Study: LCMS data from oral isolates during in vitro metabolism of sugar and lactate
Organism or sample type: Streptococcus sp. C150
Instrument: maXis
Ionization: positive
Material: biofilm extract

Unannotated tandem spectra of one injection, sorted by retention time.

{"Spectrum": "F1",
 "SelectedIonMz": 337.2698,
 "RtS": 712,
 "peaks": [[337.270, 100], [319.294, 12], [237.210, 12], [185.077, 10], [111.124, 9], [172.122, 9], [119.085, 9], [252.898, 8], [275.234, 8], [275.177, 8], [321.319, 8], [157.937, 8], [223.204, 8], [292.139, 8], [161.135, 7], [183.117, 7], [175.153, 7], [275.878, 7], [284.190, 7], [296.006, 7], [187.111, 7], [226.211, 7], [335.291, 7], [276.119, 7], [330.299, 7], [163.153, 6], [184.891, 6], [277.149, 6], [319.196, 6], [165.164, 6], [208.217, 6], [240.236, 5], [248.242, 5], [154.004, 5], [301.285, 5], [235.210, 5]]}

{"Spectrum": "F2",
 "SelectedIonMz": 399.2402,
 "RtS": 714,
 "peaks": [[399.240, 100], [338.269, 20], [381.230, 17], [319.189, 13], [339.281, 10], [339.219, 9], [321.206, 9], [357.230, 9], [190.010, 9], [355.217, 8], [97.106, 8], [355.244, 8], [213.081, 7], [265.187, 7], [183.093, 7], [215.029, 7], [359.244, 7], [217.106, 7], [243.123, 7], [334.261, 7], [363.252, 7], [237.106, 6], [123.011, 6], [155.038, 6], [162.031, 6], [337.763, 6], [209.120, 6], [254.121, 6], [265.259, 6], [346.243, 6], [367.986, 6], [229.139, 6], [340.221, 6], [341.228, 6], [351.219, 5], [387.957, 5]]}

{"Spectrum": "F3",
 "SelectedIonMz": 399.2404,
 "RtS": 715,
 "peaks": [[399.240, 100], [381.231, 11], [339.222, 7], [321.212, 7], [337.205, 6], [223.101, 6], [371.741, 5], [147.079, 5], [231.249, 5], [273.142, 5], [359.986, 5], [319.196, 5], [338.271, 5], [199.090, 5], [383.274, 4], [340.222, 4], [116.962, 4], [163.000, 4], [172.111, 4], [213.119, 4], [123.010, 4], [205.088, 4], [342.240, 4], [356.269, 4], [221.089, 4], [214.962, 4], [360.983, 4], [327.216, 4], [378.254, 4], [379.156, 4], [264.261, 4], [172.132, 4], [225.120, 4], [320.196, 4], [359.152, 4], [358.225, 4]]}

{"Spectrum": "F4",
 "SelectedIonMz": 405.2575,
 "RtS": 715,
 "peaks": [[337.271, 100], [338.271, 18], [265.253, 14], [151.147, 11], [172.116, 11], [200.950, 10], [139.116, 9], [365.269, 9], [384.261, 9], [339.275, 8], [338.312, 8], [116.050, 8], [201.973, 8], [191.178, 8], [364.752, 8], [387.240, 7], [297.274, 7], [316.748, 7], [390.242, 7], [386.238, 7], [338.147, 7], [371.181, 7], [247.239, 6], [383.232, 6], [149.133, 6], [337.328, 6], [403.231, 6], [349.234, 5], [299.061, 5], [340.277, 5], [197.943, 5], [201.159, 5], [264.278, 5], [334.763, 5], [370.299, 5], [338.191, 5]]}

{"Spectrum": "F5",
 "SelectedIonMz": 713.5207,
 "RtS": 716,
 "peaks": [[399.241, 100], [381.230, 29], [417.250, 24], [400.241, 18], [709.530, 14], [385.246, 14], [414.307, 14], [401.277, 13], [383.263, 13], [418.259, 12], [339.226, 11], [373.666, 11], [415.305, 10], [664.574, 10], [321.214, 9], [236.157, 9], [398.327, 9], [703.591, 9], [329.321, 9], [375.260, 8], [386.230, 8], [515.407, 8], [172.116, 8], [184.073, 8], [667.528, 8], [200.167, 8], [396.294, 8], [400.178, 8], [288.922, 8], [535.400, 8], [668.538, 8], [391.029, 8], [398.285, 8], [399.190, 8], [575.528, 8], [665.560, 8]]}

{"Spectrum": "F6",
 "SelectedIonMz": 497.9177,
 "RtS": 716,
 "peaks": [[340.779, 100], [341.280, 46], [495.568, 28], [349.784, 27], [497.921, 19], [331.775, 18], [366.265, 18], [334.261, 16], [350.289, 16], [334.763, 12], [339.223, 11], [348.817, 11], [341.781, 9], [211.156, 9], [349.316, 9], [348.310, 8], [173.080, 8], [328.323, 7], [332.278, 7], [372.282, 7], [209.186, 6], [350.802, 6], [336.260, 6], [344.298, 6], [325.259, 6], [494.566, 6], [184.147, 5], [342.772, 5], [186.133, 5], [384.276, 5], [346.999, 5], [347.414, 5], [329.331, 5], [95.089, 5], [319.260, 5], [341.390, 5]]}

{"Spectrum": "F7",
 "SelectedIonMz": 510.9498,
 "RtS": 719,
 "peaks": [[510.950, 100], [347.292, 30], [366.266, 29], [347.795, 18], [354.265, 15], [384.278, 13], [328.319, 12], [356.298, 11], [336.259, 8], [494.146, 7], [310.307, 7], [348.294, 7], [369.208, 6], [367.267, 6], [357.299, 4], [311.314, 4], [385.280, 4], [356.798, 4], [316.291, 3], [340.244, 3], [347.381, 3], [372.272, 3], [349.295, 3], [329.323, 3], [373.289, 3], [363.104, 3], [347.340, 3], [359.245, 3], [152.140, 3], [350.284, 3], [269.114, 3], [348.710, 3], [356.010, 3], [497.506, 3], [347.922, 2], [365.305, 2]]}

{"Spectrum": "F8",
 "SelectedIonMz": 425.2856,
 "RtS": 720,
 "peaks": [[425.287, 100], [350.299, 12], [301.144, 6], [423.203, 6], [349.324, 5], [264.265, 5], [393.761, 5], [423.293, 5], [361.937, 5], [324.298, 5], [422.376, 5], [136.081, 4], [367.269, 4], [309.098, 4], [416.373, 4], [391.820, 4], [397.196, 4], [382.228, 4], [423.363, 4], [423.244, 4], [372.267, 4], [384.215, 4], [328.313, 4], [409.341, 4], [349.130, 4], [186.132, 3], [325.194, 3], [336.269, 3], [419.429, 3], [251.034, 3], [365.121, 3], [382.138, 2], [254.051, 2], [423.154, 2]]}

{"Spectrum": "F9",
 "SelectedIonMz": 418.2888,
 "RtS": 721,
 "peaks": [[350.302, 100], [351.304, 30], [184.074, 12], [310.320, 9], [107.048, 7], [418.284, 7], [234.140, 7], [384.262, 7], [187.149, 6], [262.121, 6], [354.198, 6], [243.216, 6], [355.263, 6], [301.210, 6], [340.262, 6], [101.952, 6], [171.134, 6], [317.205, 6], [352.317, 5], [354.262, 5], [387.283, 5], [319.143, 5], [399.309, 5], [411.280, 5], [416.223, 5], [298.233, 5], [386.238, 5], [371.265, 4], [353.300, 4], [396.193, 4], [253.189, 4], [346.347, 4], [366.274, 4], [405.805, 4], [370.208, 4], [359.284, 4]]}

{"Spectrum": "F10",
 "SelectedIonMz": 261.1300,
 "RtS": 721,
 "peaks": [[261.130, 100], [137.091, 11], [222.183, 11], [151.128, 10], [243.173, 8], [259.091, 7], [120.091, 7], [205.093, 7], [259.280, 6]]}

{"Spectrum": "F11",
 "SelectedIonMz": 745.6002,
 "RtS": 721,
 "peaks": [[350.302, 100], [418.280, 36], [351.309, 35], [184.076, 15], [416.264, 13], [329.244, 13], [417.277, 12], [158.963, 12], [498.017, 12], [414.982, 12], [420.291, 12], [510.390, 11], [607.184, 11], [651.151, 11], [375.222, 11], [319.086, 11], [220.052, 11], [369.201, 10], [264.964, 10], [333.883, 10], [501.892, 10], [419.331, 10], [251.119, 10], [330.250, 10], [179.969, 9], [393.097, 9], [420.256, 9], [591.975, 9], [678.625, 9], [172.122, 9], [211.033, 9], [417.914, 9], [701.544, 9], [631.616, 9], [678.532, 9], [436.988, 9]]}

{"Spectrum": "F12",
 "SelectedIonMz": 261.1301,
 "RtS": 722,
 "peaks": [[261.130, 100], [235.116, 9], [135.110, 9], [245.119, 9], [108.088, 8], [222.185, 8], [238.116, 8], [203.183, 7], [259.088, 7], [107.962, 7], [137.096, 6]]}

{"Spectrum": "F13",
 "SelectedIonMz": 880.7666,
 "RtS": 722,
 "peaks": [[350.301, 100], [553.457, 77], [554.462, 39], [351.305, 29], [553.656, 4], [226.943, 4], [437.180, 4], [463.325, 4], [266.044, 4], [352.297, 4], [553.234, 3], [127.039, 3], [348.324, 3], [485.768, 3], [129.987, 3], [219.981, 3], [353.906, 3], [555.460, 3], [845.014, 3], [571.779, 3], [509.555, 3], [803.135, 3], [348.863, 3], [376.870, 3], [551.373, 3], [629.178, 3], [731.536, 3], [353.020, 3], [552.476, 3], [556.112, 3], [553.351, 3], [313.878, 3], [312.888, 2], [474.093, 2], [351.223, 2], [352.328, 2]]}

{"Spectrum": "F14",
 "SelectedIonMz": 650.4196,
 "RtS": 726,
 "peaks": [[650.417, 100], [346.954, 28], [648.435, 26], [337.280, 26], [322.278, 21], [544.108, 18], [360.892, 18], [396.807, 17], [327.218, 16], [648.880, 16], [271.988, 16], [340.007, 16], [447.892, 16], [326.153, 15], [545.992, 15], [252.262, 15], [298.047, 15], [340.949, 15], [374.932, 15], [290.919, 14], [320.948, 14], [571.864, 14], [639.940, 14], [337.098, 14], [350.302, 14], [340.919, 14], [351.316, 14], [549.243, 13], [339.011, 13], [294.904, 13], [350.194, 13], [510.205, 13], [199.070, 13], [545.105, 12], [648.061, 12], [648.558, 12]]}

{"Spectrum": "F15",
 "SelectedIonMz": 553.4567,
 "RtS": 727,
 "peaks": [[553.457, 100], [298.937, 9], [551.320, 7], [551.636, 7], [249.193, 7], [167.068, 7], [468.809, 7], [501.294, 7], [532.039, 7], [235.121, 6], [383.224, 6], [550.617, 6], [551.250, 6], [329.320, 6], [330.911, 6], [420.191, 6], [119.091, 6], [195.050, 6], [184.120, 5], [419.174, 5], [267.165, 5], [301.213, 5], [336.824, 5], [293.130, 5], [345.950, 5], [282.278, 5], [355.281, 5], [440.731, 5], [452.825, 5], [516.238, 5], [226.957, 5], [551.391, 5], [550.328, 5], [550.788, 4], [271.932, 4], [515.302, 4]]}

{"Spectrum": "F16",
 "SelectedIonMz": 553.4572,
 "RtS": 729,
 "peaks": [[553.457, 100], [551.349, 7], [177.065, 6], [372.912, 6], [189.144, 5], [271.125, 5], [358.138, 5], [390.159, 5], [191.988, 5], [551.618, 5], [371.292, 5], [228.170, 5], [288.920, 5], [278.283, 5], [286.109, 5], [474.296, 5], [226.949, 5], [480.191, 4], [515.316, 4], [243.940, 4], [550.534, 4], [254.248, 4], [415.038, 4], [551.543, 4], [341.118, 4], [551.312, 4], [237.143, 3], [451.112, 3], [550.354, 3], [551.627, 3], [534.521, 3], [264.258, 3], [385.905, 3], [550.627, 3], [551.494, 3], [383.205, 3]]}

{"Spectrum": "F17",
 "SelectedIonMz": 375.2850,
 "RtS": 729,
 "peaks": [[375.287, 100], [172.118, 33], [204.108, 15], [275.934, 11], [309.195, 11], [258.860, 10], [162.952, 10], [149.130, 10], [134.997, 9], [202.953, 9], [338.264, 9], [373.146, 9], [336.181, 9], [261.020, 8], [202.873, 8], [331.124, 8], [335.258, 7], [238.958, 7], [294.901, 7], [303.216, 7], [373.262, 7], [234.024, 7], [207.102, 6], [331.208, 6], [218.187, 4]]}

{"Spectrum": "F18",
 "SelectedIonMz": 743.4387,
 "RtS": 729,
 "peaks": [[383.215, 100], [172.115, 46], [384.217, 27], [116.053, 25], [385.213, 13], [173.119, 5], [743.443, 4], [386.216, 2], [174.111, 2]]}

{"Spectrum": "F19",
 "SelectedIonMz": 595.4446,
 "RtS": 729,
 "peaks": [[309.217, 100], [310.221, 19], [327.227, 11], [311.230, 11], [135.002, 7], [140.144, 5], [190.919, 5], [165.152, 5], [383.220, 5], [350.254, 4], [565.864, 4], [329.233, 4], [385.350, 4], [290.102, 4], [320.253, 4], [572.883, 4], [336.294, 4], [388.867, 4], [393.310, 4], [553.210, 4], [119.094, 4], [233.096, 3], [532.741, 3], [313.201, 3], [306.256, 3], [525.285, 3], [554.962, 3], [404.923, 3], [390.300, 3], [311.297, 3], [238.964, 3], [310.267, 3], [465.366, 3], [324.896, 3], [327.920, 3], [442.911, 3]]}

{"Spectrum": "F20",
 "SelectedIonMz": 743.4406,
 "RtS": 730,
 "peaks": [[383.215, 100], [172.115, 48], [116.052, 29], [384.219, 20], [385.214, 12], [173.120, 3]]}

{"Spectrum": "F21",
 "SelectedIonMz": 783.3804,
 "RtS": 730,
 "peaks": [[423.156, 100], [783.382, 76], [425.153, 70], [172.115, 66], [184.072, 65], [156.137, 36], [424.156, 34], [471.097, 32], [116.053, 27], [383.212, 23], [419.318, 23], [115.099, 18], [439.130, 16], [459.362, 15], [225.093, 15], [208.082, 14], [421.256, 14], [496.348, 13], [495.560, 13], [179.174, 12], [350.962, 12], [441.120, 12], [494.559, 12], [184.107, 12], [353.121, 12], [354.112, 12], [332.898, 12], [361.244, 12], [117.074, 11], [254.064, 11], [499.389, 11], [173.124, 11], [207.965, 11], [220.052, 11], [157.139, 11], [426.172, 10]]}

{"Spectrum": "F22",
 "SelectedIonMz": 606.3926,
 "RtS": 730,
 "peaks": [[606.393, 100], [604.526, 38], [603.438, 10], [309.241, 9], [116.047, 9], [292.180, 7], [562.201, 7], [282.285, 7], [547.375, 7], [135.004, 7], [379.338, 7], [247.138, 6], [517.931, 6], [253.037, 6], [603.902, 6], [603.966, 6], [604.451, 6], [441.831, 6], [158.960, 6], [367.971, 6], [580.669, 6], [384.218, 5], [253.240, 5], [586.973, 5], [490.807, 5], [416.824, 5], [601.035, 5], [200.947, 5], [557.788, 5], [505.246, 5], [604.332, 5], [323.219, 5], [534.792, 5], [555.530, 5], [331.193, 4], [561.013, 4]]}

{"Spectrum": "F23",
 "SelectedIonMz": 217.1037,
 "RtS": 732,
 "peaks": [[217.103, 100], [203.128, 29], [194.117, 27], [174.109, 12], [174.135, 10], [148.082, 10], [169.096, 10], [205.119, 8], [172.112, 8], [178.110, 8], [155.109, 7], [203.191, 7], [215.132, 7], [174.992, 7], [172.135, 6], [161.095, 6], [55.076, 6], [119.018, 5], [149.026, 5], [187.118, 3]]}

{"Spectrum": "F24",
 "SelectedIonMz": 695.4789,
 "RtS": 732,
 "peaks": [[383.216, 100], [172.115, 72], [335.254, 50], [384.217, 17], [336.257, 15], [385.210, 13], [116.055, 13], [156.133, 11], [122.070, 6], [118.047, 5], [285.239, 5], [382.453, 5], [270.979, 5], [174.115, 5], [582.839, 5], [692.483, 5], [425.905, 4], [383.283, 4], [311.288, 4], [140.146, 4], [173.117, 4], [354.307, 4], [337.257, 4], [677.422, 4], [659.465, 4], [174.206, 4], [615.914, 4], [657.101, 4], [381.007, 4], [664.411, 4], [184.072, 4], [391.851, 4], [413.171, 4], [585.735, 4], [692.014, 4], [313.282, 3]]}

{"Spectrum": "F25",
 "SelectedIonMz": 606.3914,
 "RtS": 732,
 "peaks": [[604.524, 100], [606.397, 50], [323.257, 30], [604.445, 21], [400.662, 18], [603.443, 18], [293.202, 15], [252.898, 15], [294.949, 14], [339.767, 14], [397.231, 13], [227.044, 12], [283.282, 12], [388.926, 12], [172.122, 12], [587.846, 12], [157.029, 11], [324.258, 11], [336.255, 11], [114.134, 11], [205.153, 11], [150.133, 11], [335.253, 11], [284.949, 11], [291.179, 11], [603.266, 11], [200.950, 11], [585.306, 11], [439.233, 10], [604.323, 10], [321.148, 10], [604.401, 10], [441.137, 9], [542.844, 9], [566.441, 9], [604.147, 9]]}

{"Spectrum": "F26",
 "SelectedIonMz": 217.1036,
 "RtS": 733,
 "peaks": [[217.104, 100], [194.122, 13], [195.150, 12], [185.115, 11], [178.012, 11], [194.980, 10], [96.998, 10], [177.121, 10], [187.095, 10], [204.137, 10], [172.137, 10], [187.124, 9], [144.085, 9], [149.130, 9], [113.099, 9], [124.119, 8], [203.131, 8], [178.106, 8], [193.134, 8], [176.113, 7], [139.043, 6], [160.099, 5], [172.114, 5], [184.999, 5], [194.220, 4]]}

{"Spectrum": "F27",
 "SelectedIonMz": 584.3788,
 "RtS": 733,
 "peaks": [[584.385, 100], [282.280, 28], [565.526, 15], [137.102, 11], [564.536, 11], [133.091, 10], [525.253, 10], [582.529, 10], [255.210, 10], [554.199, 10], [582.364, 10], [284.288, 9], [282.184, 9], [419.330, 9], [547.524, 9], [566.518, 9], [177.012, 9], [335.240, 9], [401.200, 9], [582.459, 9], [202.092, 9], [327.221, 8], [558.022, 8], [300.289, 8], [350.880, 8], [511.884, 8], [541.428, 8], [545.416, 7], [342.130, 7], [405.392, 7], [573.865, 7], [578.872, 7], [301.292, 7], [491.924, 7], [579.423, 7], [582.286, 7]]}

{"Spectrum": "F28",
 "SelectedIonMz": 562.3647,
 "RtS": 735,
 "peaks": [[562.367, 100], [559.428, 31], [560.425, 20], [335.266, 14], [243.949, 12], [203.066, 12], [173.115, 11], [135.002, 11], [256.258, 10], [217.937, 10], [398.246, 10], [452.915, 10], [559.581, 10], [515.316, 9], [250.177, 9], [189.139, 9], [270.985, 9], [276.192, 9], [348.246, 9], [383.217, 9], [436.219, 9], [499.839, 8], [523.399, 8], [423.391, 8], [497.364, 8], [303.189, 7], [525.418, 7], [560.385, 7], [352.055, 7], [399.241, 7], [515.759, 7], [560.482, 7], [323.195, 6], [465.345, 6], [424.986, 6], [466.836, 6]]}

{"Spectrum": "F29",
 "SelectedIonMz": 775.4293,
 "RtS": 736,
 "peaks": [[399.211, 100], [184.073, 32], [400.210, 23], [222.028, 16], [513.222, 15], [418.866, 14], [739.280, 14], [659.294, 14], [386.907, 13], [134.999, 13], [403.032, 12], [662.864, 12], [136.112, 12], [312.047, 11], [320.927, 11], [164.003, 11], [247.086, 11], [265.120, 10], [270.039, 10], [604.524, 10], [320.880, 10], [437.891, 10], [712.945, 10], [490.279, 10], [226.951, 9], [233.930, 9], [443.171, 9], [754.619, 9], [399.372, 9], [642.865, 9], [653.444, 9], [772.596, 9], [773.454, 9], [218.864, 9], [442.137, 9], [297.295, 9]]}

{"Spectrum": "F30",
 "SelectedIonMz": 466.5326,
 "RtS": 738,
 "peaks": [[466.534, 100], [464.415, 12], [177.158, 12], [116.075, 12], [197.084, 12], [214.254, 11], [337.266, 11], [379.265, 11], [172.116, 10], [258.893, 10], [367.875, 10], [401.228, 10], [135.002, 10], [462.225, 10], [423.078, 9], [407.057, 9], [464.238, 9], [423.326, 9], [434.321, 9], [393.255, 9], [453.338, 8], [200.950, 8], [399.211, 8], [429.272, 8], [436.210, 8], [464.521, 8], [242.286, 7], [449.305, 7], [242.100, 7], [214.971, 7], [425.363, 7], [315.234, 6], [399.925, 6], [464.024, 5], [330.911, 5]]}

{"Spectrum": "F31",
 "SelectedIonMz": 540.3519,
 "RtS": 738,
 "peaks": [[540.355, 100], [311.290, 19], [256.262, 19], [287.961, 14], [452.860, 14], [133.085, 14], [538.476, 14], [270.978, 13], [285.302, 13], [233.000, 13], [483.280, 13], [200.945, 12], [538.524, 12], [284.301, 12], [285.228, 12], [520.575, 12], [235.168, 11], [257.269, 11], [495.355, 10], [520.360, 10], [537.572, 10], [367.223, 10], [375.168, 10], [141.097, 9], [283.285, 9], [494.054, 9], [537.830, 9], [312.291, 9], [159.978, 9], [499.394, 9], [537.378, 8], [256.918, 8]]}

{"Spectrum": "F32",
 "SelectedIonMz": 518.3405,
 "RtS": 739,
 "peaks": [[518.341, 100], [515.390, 33], [516.395, 21], [477.339, 18], [216.925, 14], [102.065, 12], [418.174, 12], [278.957, 11], [290.170, 11], [516.528, 10], [226.179, 10], [476.288, 10], [210.065, 10], [332.938, 9], [311.299, 9], [270.179, 8], [281.056, 8], [337.270, 8], [215.068, 8], [504.661, 8], [134.997, 8], [469.364, 8], [485.299, 8], [432.883, 7], [490.297, 7], [354.112, 7], [349.108, 7], [449.959, 7], [380.957, 6], [457.330, 6]]}

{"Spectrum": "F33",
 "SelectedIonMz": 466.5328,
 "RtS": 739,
 "peaks": [[466.533, 100], [242.283, 14], [451.290, 12], [244.294, 12], [398.947, 11], [463.300, 11], [464.371, 11], [135.004, 11], [172.116, 11], [211.059, 10], [432.800, 10], [240.267, 10], [316.220, 10], [200.049, 10], [129.985, 9], [464.415, 9], [303.109, 9], [429.288, 9], [242.844, 8], [271.316, 8], [464.339, 8], [113.974, 8], [269.222, 8], [270.978, 8], [464.200, 8], [195.209, 8], [282.278, 8], [270.330, 8], [275.888, 7], [359.129, 7], [330.198, 6], [434.230, 6], [352.268, 6], [189.912, 5]]}

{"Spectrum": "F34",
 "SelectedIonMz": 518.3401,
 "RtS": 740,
 "peaks": [[518.344, 100], [515.386, 10], [516.457, 9], [516.386, 8], [270.981, 7], [231.141, 6], [189.131, 6], [395.714, 6], [461.395, 6], [98.915, 5], [194.939, 5], [379.916, 5], [507.337, 5], [516.419, 5], [264.268, 5], [500.395, 5], [123.117, 5], [369.354, 5], [486.316, 5], [516.347, 5], [401.232, 5], [476.305, 5], [505.886, 5], [343.246, 5], [380.949, 5], [488.724, 5], [334.876, 4], [345.066, 4], [479.338, 4], [483.367, 4], [510.201, 4], [432.916, 4], [515.859, 4], [239.056, 4]]}

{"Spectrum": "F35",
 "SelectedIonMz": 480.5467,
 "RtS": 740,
 "peaks": [[439.134, 100], [441.127, 51], [480.545, 40], [440.135, 29], [172.117, 27], [442.130, 14], [285.025, 13], [393.279, 11], [443.118, 10], [351.298, 10], [140.144, 10], [338.333, 10], [456.148, 9], [116.050, 9], [441.292, 8], [239.789, 8], [442.292, 8], [353.300, 8], [178.052, 8], [443.276, 8], [421.260, 7], [284.023, 7], [416.032, 7], [366.685, 7], [441.363, 7], [465.242, 7], [262.927, 7], [284.328, 7], [282.238, 6], [478.338, 6], [256.289, 6], [443.024, 6], [274.950, 6], [287.022, 6], [267.979, 6], [440.406, 6]]}

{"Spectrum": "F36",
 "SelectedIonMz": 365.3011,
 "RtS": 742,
 "peaks": [[365.301, 100], [363.284, 9], [143.090, 6], [362.198, 6], [301.211, 5], [331.213, 5], [326.243, 5], [264.268, 5], [184.072, 4], [295.185, 4], [309.290, 4], [102.967, 4], [297.240, 4], [150.143, 4], [335.244, 4], [161.128, 4], [363.218, 4], [327.219, 3], [361.710, 3], [309.206, 2], [363.251, 2], [217.201, 1]]}

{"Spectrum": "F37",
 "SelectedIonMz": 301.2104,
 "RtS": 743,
 "peaks": [[301.210, 100], [258.250, 58], [240.235, 18], [257.246, 17], [259.254, 14], [109.104, 13], [158.965, 13], [294.259, 11], [229.197, 11], [212.150, 11], [283.252, 11], [228.104, 10], [141.161, 10], [150.134, 9], [276.263, 9], [282.288, 9], [216.204, 9], [239.241, 8], [191.187, 6], [299.220, 6], [284.127, 5]]}

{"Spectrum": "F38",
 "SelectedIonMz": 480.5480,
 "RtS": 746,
 "peaks": [[439.131, 100], [441.129, 94], [480.546, 53], [116.051, 31], [440.135, 24], [172.116, 14], [442.128, 11], [478.440, 9], [263.938, 8], [441.300, 7], [436.352, 7], [344.143, 7], [98.095, 6], [150.131, 6], [383.069, 6], [173.118, 6], [174.125, 6], [478.388, 6], [441.267, 6], [151.130, 6], [244.976, 6], [294.013, 6], [295.022, 6], [442.660, 6], [478.314, 6], [242.983, 6], [285.020, 6], [443.099, 6], [205.000, 6], [439.218, 6], [237.965, 5], [459.414, 5], [158.153, 5], [479.015, 5], [244.845, 5], [287.033, 5]]}

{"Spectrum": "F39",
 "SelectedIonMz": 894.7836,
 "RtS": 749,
 "peaks": [[364.318, 100], [553.458, 96], [554.460, 53], [365.323, 41], [365.140, 23], [494.560, 21], [273.181, 20], [514.540, 16], [555.474, 15], [172.116, 15], [366.323, 15], [560.198, 14], [750.464, 14], [149.070, 14], [554.316, 14], [367.257, 14], [500.435, 14], [366.141, 13], [555.444, 13], [156.137, 13], [485.869, 13], [652.602, 13], [755.439, 13], [296.051, 12], [404.880, 12], [362.270, 12], [605.526, 12], [246.136, 12], [416.954, 12], [464.135, 12], [665.880, 12], [128.950, 11], [313.293, 11], [509.316, 11], [809.713, 11], [481.549, 11]]}

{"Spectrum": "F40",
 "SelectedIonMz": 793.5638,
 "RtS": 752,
 "peaks": [[793.559, 100], [184.073, 23], [466.526, 18], [185.074, 18], [474.352, 14], [464.903, 14], [606.559, 14], [412.083, 13], [452.512, 13], [543.484, 13], [478.005, 12], [211.125, 12], [449.305, 12], [172.111, 12], [463.342, 12], [150.124, 12], [212.983, 12], [267.149, 11], [417.336, 11], [441.129, 11], [511.348, 11], [216.939, 11], [773.470, 11], [544.501, 11], [600.176, 11], [602.485, 11], [652.589, 11], [193.079, 10], [657.142, 10], [789.694, 10], [790.600, 10], [791.546, 10], [330.151, 10], [399.870, 10], [570.537, 10], [747.495, 10]]}
